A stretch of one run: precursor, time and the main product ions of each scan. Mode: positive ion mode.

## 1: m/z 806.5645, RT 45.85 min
msms = [(184.0128,100),(184.8175,4),(221.9735,4),(389.3188,9),(418.3069,11),(621.6644,10),(701.7067,3),(719.5598,10),(747.7406,4),(788.6436,13)]

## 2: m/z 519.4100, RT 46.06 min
msms = [(281.1314,17),(371.2208,11),(387.2670,10),(389.3233,11),(456.5041,9),(459.5384,13),(461.3700,13),(473.6995,9),(474.4689,54),(483.5161,13),(500.6098,16),(501.5033,100),(502.4304,20),(503.3839,26)]

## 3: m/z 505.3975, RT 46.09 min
msms = [(251.2676,10),(281.1086,11),(283.0719,16),(317.3486,11),(374.4230,12),(424.4798,16),(430.8508,11),(442.4296,12),(445.4670,19),(460.4125,99),(463.5274,10),(487.4572,100),(488.4605,21),(489.1653,27)]

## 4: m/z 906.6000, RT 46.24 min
msms = [(287.0576,18),(355.0443,49),(429.1541,100),(601.5763,39),(633.4319,16),(808.8463,17),(819.6956,40),(843.8250,19),(846.6901,29),(861.5497,25),(870.8260,21),(874.7231,17),(888.7098,56),(889.8848,52)]

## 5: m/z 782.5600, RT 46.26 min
msms = [(184.0378,100),(185.0636,23),(186.0656,5),(565.5687,7),(641.6492,4),(723.5682,14),(764.6188,3)]

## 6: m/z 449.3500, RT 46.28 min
msms = [(85.1144,25),(86.0520,10),(99.0719,23),(141.0579,76),(142.0568,49),(143.1355,16),(289.0782,30),(290.1485,100),(291.1349,94),(308.1343,30),(309.1470,34),(404.2321,8),(431.3310,45),(433.1993,10)]

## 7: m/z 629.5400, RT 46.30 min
msms = [(163.1851,4),(203.1932,5),(269.2291,7),(270.2409,5),(271.2018,7),(289.1934,8),(327.2809,4),(341.2819,73),(342.3135,100),(343.3160,60),(345.2876,28),(555.6873,6),(611.5793,6),(612.4022,4)]

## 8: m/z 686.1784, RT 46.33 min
msms = [(223.0623,52),(225.0416,19),(281.0498,35),(285.0081,22),(297.0813,7),(299.0603,51),(341.0168,8),(355.0680,100),(359.0269,14),(371.0995,4),(429.0870,16)]

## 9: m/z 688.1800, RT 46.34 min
msms = [(223.0623,74),(224.0635,19),(225.0449,29),(281.0494,46),(282.0504,17),(283.0464,23),(285.0080,16),(299.0597,55),(300.0608,27),(301.0571,32),(355.0681,80),(356.0691,54),(357.0658,100),(431.0853,23)]

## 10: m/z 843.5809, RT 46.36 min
msms = [(184.0996,5),(483.4678,9),(517.4005,5),(519.3649,5),(583.6031,100),(603.4222,6),(651.7364,6),(656.6874,7),(658.7693,49),(757.8796,5),(758.6422,15),(779.1836,5),(783.7074,10),(825.6580,25)]

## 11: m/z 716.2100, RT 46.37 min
msms = [(184.0351,25),(355.1218,27),(356.0770,13),(357.0319,39),(371.1673,25),(372.1085,15),(373.0799,35),(431.0968,11),(573.5839,12),(574.5388,18),(575.5403,100),(656.5461,20),(697.6912,12),(698.6558,9)]

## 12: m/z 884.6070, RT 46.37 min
msms = [(184.0727,10),(259.9100,2),(262.0510,5),(283.0178,3),(341.3048,3),(500.8910,2),(513.2353,3),(643.5980,3),(674.7509,2),(677.3244,2),(711.4111,2),(770.5175,2),(797.5022,21),(884.6025,100)]

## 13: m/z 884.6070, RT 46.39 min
msms = [(258.0651,64),(600.3712,13),(624.5631,14),(627.5751,93),(699.6395,67),(778.6580,9),(783.6831,73),(786.5978,9),(797.6567,100),(802.5544,53),(825.6150,12),(852.6877,9),(866.8434,28),(867.8241,15)]

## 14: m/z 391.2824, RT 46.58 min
msms = [(113.0727,32),(148.9828,95),(166.9678,24),(261.0175,20),(279.1293,100),(373.2845,7)]

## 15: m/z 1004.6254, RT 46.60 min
msms = [(389.4298,38),(680.9081,27),(688.3000,30),(808.6946,34),(828.5911,49),(874.6271,38),(893.9756,28),(902.6338,50),(919.6317,73),(923.9863,32),(929.6154,31),(946.5092,55),(972.5332,43),(986.7917,100)]

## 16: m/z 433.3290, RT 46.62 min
msms = [(85.0925,29),(99.1180,13),(127.0532,61),(141.0859,62),(149.0177,20),(275.0899,100),(289.0936,100),(293.1882,29),(307.2011,26),(320.9035,31),(322.9450,24),(370.0800,4),(388.1965,5),(415.3530,13)]

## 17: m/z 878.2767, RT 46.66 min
msms = [(266.9553,9),(280.9882,21),(340.9452,10),(355.0560,100),(371.0374,25),(429.0287,26),(445.1096,28),(503.0998,25),(519.1586,7),(577.1103,14),(791.4666,8),(814.5779,11),(815.2217,31),(819.5828,16)]

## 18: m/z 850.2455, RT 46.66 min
msms = [(120.9657,22),(124.0363,7),(184.0720,19),(222.0125,100),(223.0168,17),(224.0172,5),(299.7190,3),(481.5641,3),(629.5255,3),(650.5209,8),(651.5230,5)]

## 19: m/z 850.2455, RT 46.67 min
msms = [(221.9972,30),(281.0705,14),(341.0553,8),(355.0788,69),(371.0599,19),(429.1259,17),(445.1123,21),(503.1742,28),(577.0881,14),(650.5671,20),(748.5674,20),(749.6383,8),(813.7277,8),(815.1779,100)]

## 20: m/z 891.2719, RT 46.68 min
msms = [(606.2569,46),(628.5551,39),(705.6022,96),(706.6433,52),(778.4861,37),(779.5895,62),(790.5441,53),(803.1639,64),(803.8885,38),(804.7573,57),(805.8174,55),(831.7932,31),(872.5876,57),(873.6232,100)]

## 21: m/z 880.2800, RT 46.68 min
msms = [(124.9984,9),(158.8470,4),(184.0723,100),(197.8367,4),(355.0692,5),(373.9976,4),(396.6662,4),(465.2350,13),(509.2009,10),(681.2220,4),(688.5342,4),(759.4145,4),(793.4679,26),(844.6973,5)]

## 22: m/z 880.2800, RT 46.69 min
msms = [(281.0231,30),(355.0671,100),(356.0736,59),(357.0775,74),(371.1000,37),(429.1213,21),(431.1734,29),(445.2454,19),(447.0892,26),(503.1648,20),(505.2151,32),(793.6727,49),(817.1667,99),(820.6027,30)]

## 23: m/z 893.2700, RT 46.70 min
msms = [(595.0078,23),(608.2703,31),(643.5106,41),(707.8530,25),(782.6161,20),(794.9105,18),(808.6041,89),(832.7208,21),(833.7631,24),(834.6545,24),(837.5482,37),(860.5125,18),(874.8513,100),(875.8575,21)]

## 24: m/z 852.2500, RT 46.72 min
msms = [(281.1599,9),(355.0493,38),(356.0700,14),(357.1003,20),(371.1152,8),(372.1255,7),(373.1434,6),(445.2115,7),(446.1701,7),(447.0822,7),(503.0043,6),(505.2020,9),(578.5852,7),(817.1150,100)]

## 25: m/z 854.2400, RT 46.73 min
msms = [(355.1118,12),(356.1233,11),(357.0907,27),(358.1092,11),(359.0278,13),(373.0943,7),(431.1436,13),(447.1554,9),(449.2436,7),(505.2169,7),(506.2165,8),(794.5936,11),(818.0526,8),(819.1660,100)]

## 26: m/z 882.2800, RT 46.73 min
msms = [(355.1302,62),(356.0196,48),(357.0475,100),(358.0160,37),(359.0099,20),(373.1198,29),(430.2156,21),(431.1041,23),(505.2077,23),(506.1316,22),(794.5110,52),(795.6230,64),(818.4060,32),(819.2102,73)]

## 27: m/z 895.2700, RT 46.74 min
msms = [(495.4906,32),(639.3862,31),(651.7509,62),(676.5802,34),(686.3160,32),(687.8181,33),(710.8120,41),(754.8263,30),(807.5686,48),(813.8073,65),(822.5822,36),(835.7637,78),(877.0247,100),(877.8561,78)]

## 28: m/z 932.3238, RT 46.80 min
msms = [(148.0281,4),(249.8661,4),(286.9884,100),(287.9920,12),(304.9952,5),(327.0276,4),(481.0945,3),(527.7289,4),(756.0400,4),(759.4969,3)]

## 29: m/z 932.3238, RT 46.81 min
msms = [(286.9646,100),(287.9976,16),(627.6996,12),(647.3942,11),(667.8033,7),(675.6957,5),(845.7678,9),(847.7101,5),(872.7826,10),(873.8799,4),(874.7391,4),(896.7689,6),(914.1381,12),(914.7797,10)]

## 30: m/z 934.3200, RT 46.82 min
msms = [(268.9999,15),(286.9270,100),(287.8048,18),(629.6543,56),(649.3854,13),(650.3002,22),(669.7219,21),(674.5308,57),(722.9061,14),(772.6677,15),(776.6243,17),(788.5356,18),(799.6155,12),(916.5494,20)]

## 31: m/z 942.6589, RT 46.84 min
msms = [(635.7786,15),(649.4584,23),(682.6835,34),(780.6273,17),(797.6571,53),(802.5392,70),(855.6979,18),(857.8138,21),(882.6755,13),(884.6155,23),(906.5668,31),(910.6353,29),(924.7717,100),(925.6766,15)]

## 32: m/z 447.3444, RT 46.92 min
msms = [(85.0723,16),(141.0663,67),(148.9431,7),(289.0777,100),(307.1241,33),(431.0545,11)]

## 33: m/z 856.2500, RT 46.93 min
msms = [(124.9993,4),(184.0723,100),(769.4697,4)]

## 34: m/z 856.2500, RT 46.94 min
msms = [(184.0466,100),(357.0742,13),(358.0758,8),(359.1218,9),(373.1106,5),(433.2334,5),(671.5753,16),(672.6074,6),(755.6375,6),(769.5726,62),(796.6971,26),(797.5580,7),(821.1732,58),(838.6594,6)]

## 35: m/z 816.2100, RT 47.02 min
msms = [(184.0543,52),(545.3532,6),(629.6353,8),(630.6592,33),(631.6766,45),(673.6163,9),(674.6405,100),(675.6318,43),(731.5568,9),(756.6086,8),(757.6813,11),(772.6343,4),(797.7595,18),(798.7362,12)]

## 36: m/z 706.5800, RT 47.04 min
msms = [(124.9992,4),(184.0723,100),(185.0760,17),(186.0767,14)]

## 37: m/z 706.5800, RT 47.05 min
msms = [(184.0151,100),(185.0254,31),(186.0198,27),(187.0332,4),(688.6042,17)]

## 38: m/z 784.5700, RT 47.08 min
msms = [(184.0074,100),(184.9922,24),(186.0076,7),(643.5583,7),(724.6433,5),(725.5212,12),(726.6454,11),(766.7263,4)]

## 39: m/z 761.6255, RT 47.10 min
msms = [(183.9803,100),(185.0323,18),(505.2916,3),(523.3833,4),(576.5303,14),(620.6251,18),(701.6858,6),(702.4967,16),(718.5155,15),(725.6667,7),(726.6366,3),(743.5151,22)]

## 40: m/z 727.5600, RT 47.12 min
msms = [(146.9810,25),(504.5022,3),(542.4879,14),(543.4917,38),(544.4944,100),(667.4828,6),(668.4858,29)]

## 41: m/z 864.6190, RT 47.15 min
msms = [(184.1886,20),(665.5928,63),(679.5983,89),(681.7957,13),(723.6920,21),(763.5323,32),(777.5892,16),(779.6826,21),(804.6686,28),(805.5903,67),(806.5947,100),(828.6057,13),(846.6305,95),(847.6909,19)]

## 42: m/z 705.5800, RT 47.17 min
msms = [(184.0723,100),(185.0760,26),(186.0767,10)]

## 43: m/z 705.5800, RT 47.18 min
msms = [(184.0282,100),(185.0100,30),(185.9911,15),(687.6094,16)]

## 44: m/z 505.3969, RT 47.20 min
msms = [(221.1983,13),(223.1393,13),(281.0343,47),(283.0432,50),(343.1656,13),(417.1195,32),(431.2712,15),(447.3502,13),(460.2737,60),(469.5727,21),(487.5277,100),(488.4209,38),(489.1372,18),(497.0456,17)]

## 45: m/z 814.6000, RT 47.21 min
msms = [(184.0406,11),(544.4583,11),(627.6896,6),(628.6351,11),(629.6554,100),(673.6331,92),(755.6024,4),(756.6434,18),(782.7382,5),(796.7126,10)]

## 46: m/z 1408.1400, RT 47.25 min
msms = [(686.6917,3),(703.6034,56),(704.6301,100),(705.6227,57),(718.7428,5),(719.6393,3),(886.7323,31),(887.7203,68),(888.6969,48)]

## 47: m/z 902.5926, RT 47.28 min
msms = [(603.5962,32),(604.5455,100),(642.6342,17),(703.5730,12),(717.7312,17),(719.6405,25),(815.6383,16),(842.4741,22),(843.3998,17),(844.7006,20),(870.6705,16),(883.8751,13),(884.7007,75),(885.7589,15)]

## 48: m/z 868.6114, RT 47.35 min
msms = [(184.0989,16),(258.0671,100),(570.4515,18),(584.2899,11),(611.6237,97),(653.6325,17),(683.7288,81),(725.7000,28),(767.6143,42),(808.6102,13),(809.6389,26),(810.5754,34),(849.8043,16),(850.7134,66)]

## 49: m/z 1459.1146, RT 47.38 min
msms = [(703.6375,50),(756.5830,81),(770.6237,8),(939.6881,100)]

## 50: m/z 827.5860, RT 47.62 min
msms = [(104.1065,13),(124.9993,7),(184.0722,100),(185.0765,6),(305.9786,10),(306.9795,9),(307.9797,9)]

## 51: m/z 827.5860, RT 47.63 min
msms = [(184.0939,34),(306.1120,12),(307.0927,13),(307.9767,21),(628.7144,12),(642.7269,21),(645.5668,17),(725.6947,8),(767.6112,17),(768.5547,18),(769.6000,100),(809.0330,12),(809.7041,66),(810.5309,13)]

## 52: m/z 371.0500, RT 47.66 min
msms = [(128.9781,14),(146.9730,9),(195.0826,27),(241.0979,13),(259.1629,40),(295.0462,10),(310.9723,13),(325.3195,5),(329.0013,100),(352.4265,4),(353.0887,27),(354.1503,3),(355.0756,30)]

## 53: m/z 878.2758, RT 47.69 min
msms = [(266.9621,8),(281.0331,26),(341.0859,18),(355.0609,100),(371.0928,26),(429.1285,27),(445.1262,27),(503.1138,25),(519.1675,11),(577.1364,15),(791.5435,6),(815.1510,61),(819.6326,22),(860.7224,16)]

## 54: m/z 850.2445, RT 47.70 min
msms = [(266.9748,7),(281.0511,19),(341.0616,9),(355.0383,94),(355.7037,7),(371.0511,21),(429.1207,20),(445.1385,23),(503.1047,21),(577.1343,14),(665.6135,8),(814.5763,20),(815.2651,100),(832.5968,9)]

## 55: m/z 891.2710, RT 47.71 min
msms = [(705.7310,21),(706.6626,38),(709.6112,20),(726.2855,36),(790.6963,37),(804.6780,40),(805.7510,41),(806.6825,31),(827.7871,50),(831.7195,34),(832.7023,23),(846.8179,40),(872.8634,100),(873.7247,89)]

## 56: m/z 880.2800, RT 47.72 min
msms = [(281.1443,37),(352.3616,31),(355.1259,89),(356.0865,41),(357.0828,38),(371.1254,33),(431.1591,30),(503.3335,23),(635.6316,30),(636.6610,57),(793.6606,56),(817.2803,100),(820.2985,37),(862.7007,22)]

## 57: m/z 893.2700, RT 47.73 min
msms = [(533.3260,26),(564.3423,30),(605.7299,43),(608.5403,24),(636.9451,19),(643.4017,21),(693.5923,25),(707.6696,36),(708.8130,41),(725.7562,23),(753.3376,22),(806.5919,30),(811.8344,34),(875.6552,100)]

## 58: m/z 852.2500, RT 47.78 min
msms = [(341.1222,13),(355.1336,42),(356.0400,24),(357.0858,40),(373.1515,14),(431.0980,15),(445.0675,14),(505.2061,13),(579.1572,13),(667.7311,10),(793.6362,30),(816.6345,19),(817.2720,100),(834.5989,18)]

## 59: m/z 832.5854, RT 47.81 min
msms = [(183.9691,100),(184.8473,3),(221.9201,15),(281.0502,3),(355.0414,21),(355.9012,3),(429.1687,3),(446.3554,5),(592.3623,4),(647.5450,25),(731.5411,18),(745.5002,3),(773.5903,4),(814.5754,7)]

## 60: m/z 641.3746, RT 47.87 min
msms = [(194.9817,100),(355.3773,47),(456.4669,13),(542.6373,15),(560.6743,11),(565.5818,9),(578.6255,23),(581.4993,13),(582.4847,15),(583.4899,25),(595.5554,13),(596.4208,17),(623.3703,43),(624.4359,12)]

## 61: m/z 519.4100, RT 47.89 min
msms = [(264.2618,5),(280.2913,8),(281.2268,12),(371.3368,7),(456.4185,6),(459.5134,6),(461.4141,10),(473.4395,6),(474.4068,26),(483.3903,5),(500.5485,24),(501.4799,56),(502.5003,100),(503.2156,12)]

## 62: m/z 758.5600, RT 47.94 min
msms = [(184.0011,100),(184.9859,21),(185.9770,7),(281.0006,13),(429.1339,8),(503.0662,16),(699.6075,5),(740.7329,4)]

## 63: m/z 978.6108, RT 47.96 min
msms = [(305.1624,35),(545.6110,45),(580.4501,31),(590.5524,45),(650.4706,44),(726.9561,34),(809.7716,35),(819.3424,32),(848.6885,39),(898.0868,39),(902.7074,36),(918.6644,57),(960.3629,100),(961.1523,59)]

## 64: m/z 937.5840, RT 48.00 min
msms = [(283.0154,32),(633.3397,4),(639.7662,9),(655.7098,20),(677.6997,100),(695.6591,4),(701.4977,5),(719.4990,7),(725.6792,12),(791.8635,6),(852.7858,8),(877.8542,7),(919.8712,22),(920.8026,4)]

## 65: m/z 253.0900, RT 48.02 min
msms = [(59.0842,27),(123.1262,5),(139.0825,5),(151.0886,5),(169.0152,8),(177.1573,9),(179.1859,8),(193.1291,23),(194.9851,60),(197.1099,6),(210.9836,100),(217.1835,23),(225.2007,7),(235.1936,99)]

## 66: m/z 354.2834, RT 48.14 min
msms = [(103.0583,100),(175.0776,68),(337.2046,34)]

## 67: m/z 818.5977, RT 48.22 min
msms = [(183.9881,16),(258.0696,10),(307.2499,4),(561.6076,5),(633.6342,100),(634.7003,4),(717.6993,5),(755.8041,4),(758.6451,5),(759.5731,16),(760.6504,5),(799.7711,5),(800.5979,21),(801.5909,10)]

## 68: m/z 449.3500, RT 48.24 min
msms = [(99.0922,20),(100.0999,11),(141.0520,79),(142.1326,71),(143.1852,13),(289.2184,46),(290.1346,84),(291.1611,100),(307.1578,8),(308.1577,37),(309.2858,35),(391.3005,9),(431.4423,44),(432.3974,10)]

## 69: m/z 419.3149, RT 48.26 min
msms = [(113.1285,3),(127.0605,67),(149.0157,15),(261.0909,11),(265.3281,3),(275.1702,100),(279.2261,4),(289.1521,9),(293.1902,30),(307.1934,3),(374.3541,4),(400.6816,4),(401.3719,19),(402.2310,4)]

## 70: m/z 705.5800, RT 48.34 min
msms = [(184.0720,100),(185.0758,25),(186.0771,14),(214.8329,3),(523.3755,3),(543.2670,3),(569.9659,3)]

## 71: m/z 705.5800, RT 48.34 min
msms = [(184.0254,100),(185.0223,26),(186.0744,13),(687.7007,25)]

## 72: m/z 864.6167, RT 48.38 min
msms = [(540.6491,43),(579.3046,9),(591.6809,8),(604.6411,14),(651.6530,27),(679.7028,91),(728.7064,100),(788.8162,12),(801.2769,14),(802.5167,12),(804.8022,12),(805.9127,10),(806.8107,79),(846.6434,28)]

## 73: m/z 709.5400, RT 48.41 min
msms = [(124.9992,7),(184.0723,100),(185.0759,34),(186.0767,31),(187.0800,4)]

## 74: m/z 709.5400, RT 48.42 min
msms = [(183.9732,100),(184.9802,46),(185.9967,35),(186.9969,6)]

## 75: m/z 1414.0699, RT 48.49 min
msms = [(706.5944,60),(707.5795,100),(708.5772,54),(720.5867,7),(721.6249,15),(722.5995,8),(890.7168,6),(891.6638,5),(1355.1453,4)]

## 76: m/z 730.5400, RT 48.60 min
msms = [(184.0257,100),(184.9958,7),(546.5040,6),(547.5178,8),(669.6760,5),(670.5337,42),(671.4971,66),(712.6649,8)]

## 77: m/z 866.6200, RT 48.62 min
msms = [(184.0230,12),(583.5536,11),(627.4417,9),(649.4974,6),(681.5879,100),(683.5437,11),(728.7103,7),(730.6843,7),(806.8683,13),(807.5984,21),(808.7061,17),(828.6267,10),(848.7101,40),(849.6937,10)]

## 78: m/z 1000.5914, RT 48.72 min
msms = [(307.1299,65),(519.5875,25),(635.4003,39),(678.5938,29),(728.6461,100),(780.6787,31),(800.6204,28),(807.0634,66),(864.7493,27),(877.4540,28),(888.9094,37),(911.7705,53),(964.9337,25),(982.9257,66)]

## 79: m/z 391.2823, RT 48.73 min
msms = [(113.0544,29),(148.9195,100),(167.0237,22),(233.0796,3),(260.9876,23),(279.0883,96),(373.2395,7)]

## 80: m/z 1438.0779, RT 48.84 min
msms = [(706.5817,88),(720.6371,13),(732.5756,100),(733.3710,4),(746.5929,15),(889.6200,5),(915.6348,6),(1379.1069,5)]

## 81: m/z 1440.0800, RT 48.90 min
msms = [(706.6024,62),(707.5928,93),(708.5808,53),(720.6320,9),(721.6267,13),(722.5989,7),(732.6565,61),(733.6146,100),(734.5969,69),(746.6334,8),(747.6653,15),(748.6450,11),(917.7024,6),(1381.1147,9)]

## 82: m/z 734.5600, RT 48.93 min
msms = [(184.0192,100),(185.0234,25),(186.0335,10)]

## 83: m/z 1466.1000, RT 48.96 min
msms = [(98.9839,3),(124.9993,10),(184.0724,100),(185.0761,11)]

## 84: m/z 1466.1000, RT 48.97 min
msms = [(732.6593,64),(733.6571,100),(734.6400,55),(746.6731,9),(747.6682,16),(748.6534,8),(915.7783,3),(916.7263,6),(917.8082,4),(1407.1896,5)]

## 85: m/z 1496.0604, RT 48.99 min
msms = [(706.7101,50),(707.7081,31),(732.6936,50),(733.6475,47),(748.6842,14),(764.6960,100),(765.7482,47),(790.6077,41),(791.7220,58),(850.7390,9),(889.7498,15),(1016.2690,13),(1049.7776,10),(1131.7085,26)]

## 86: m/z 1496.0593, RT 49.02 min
msms = [(706.5612,16),(732.7024,54),(748.6359,49),(763.5568,19),(764.5889,100),(778.7472,21),(790.6306,47),(817.7299,21),(989.7361,11),(1129.5898,19),(1130.4575,54),(1437.0884,26),(1444.4655,12),(1478.1709,18)]

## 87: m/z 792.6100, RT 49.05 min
msms = [(184.0188,30),(522.4543,5),(605.7523,4),(606.6653,9),(607.6245,41),(609.5634,4),(623.5685,100),(624.3712,3),(650.6915,5),(651.5854,35),(733.6244,13),(734.6383,32),(774.5721,15),(775.6611,4)]

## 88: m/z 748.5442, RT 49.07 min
msms = [(184.0075,100),(362.2555,5),(496.4372,4),(565.5320,3),(688.5530,11),(689.5543,14),(730.5884,52)]

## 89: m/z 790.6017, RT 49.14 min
msms = [(183.9632,8),(605.6018,65),(649.5707,51),(732.6095,100)]

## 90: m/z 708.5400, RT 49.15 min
msms = [(184.0724,100),(185.0761,27),(186.0768,12)]

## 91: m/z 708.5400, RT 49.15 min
msms = [(184.0441,100),(185.0249,31),(186.0074,15)]

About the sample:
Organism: Mus musculus
Mass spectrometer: LTQ Orbitrap Velos
Material: lung
Method: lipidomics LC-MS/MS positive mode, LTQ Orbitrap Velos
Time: 1 days
Treatment: mock infection (PBS)
Title: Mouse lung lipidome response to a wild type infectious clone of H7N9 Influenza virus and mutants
